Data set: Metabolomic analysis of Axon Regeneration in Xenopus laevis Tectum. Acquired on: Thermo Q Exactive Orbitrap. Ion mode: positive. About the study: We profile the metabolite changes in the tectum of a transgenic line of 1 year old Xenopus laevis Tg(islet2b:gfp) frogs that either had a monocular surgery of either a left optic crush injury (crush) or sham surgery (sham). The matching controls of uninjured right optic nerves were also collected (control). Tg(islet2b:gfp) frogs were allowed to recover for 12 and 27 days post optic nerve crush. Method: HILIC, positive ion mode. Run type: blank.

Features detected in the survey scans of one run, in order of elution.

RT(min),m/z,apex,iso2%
4.04,152.106,9.6e4,-
4.04,335.129,7.3e4,-
4.04,255.162,6.6e4,-
4.04,116.143,6.5e4,-
4.04,442.398,4.7e4,-
4.06,107.060,7.5e4,-
4.06,207.136,5.2e4,-
4.07,427.244,1.3e5,-
4.09,83.081,1.1e5,-
4.09,119.144,8.7e4,-
4.11,112.076,1.0e5,-
4.11,86.060,7.3e4,-
4.11,183.149,5.1e4,-
4.12,70.066,9.1e4,-
4.12,114.103,8.2e4,-
4.12,90.055,8.0e4,-
4.12,89.098,5.8e4,-
4.14,232.115,3.7e5,-
4.14,210.128,1.7e5,-
4.14,210.139,9.0e4,-
4.14,169.116,5.1e4,-
4.14,182.105,4.5e4,-
4.16,85.040,7.1e4,-
4.17,236.129,8.6e4,-
4.17,211.130,7.5e4,-
4.19,141.102,4.7e5,-
4.19,170.123,2.0e5,-
4.19,224.175,1.5e5,-
4.19,171.112,1.3e5,-
4.19,139.086,1.3e5,-
4.19,83.069,1.2e5,-
4.19,114.104,9.6e4,-
4.19,402.232,7.5e4,-
4.19,254.140,7.3e4,-
4.19,156.090,6.2e4,-
4.19,230.164,5.8e4,-
4.19,169.129,5.1e4,-
4.19,89.071,4.9e4,-
4.19,285.327,4.6e4,-
4.19,386.237,4.3e4,-
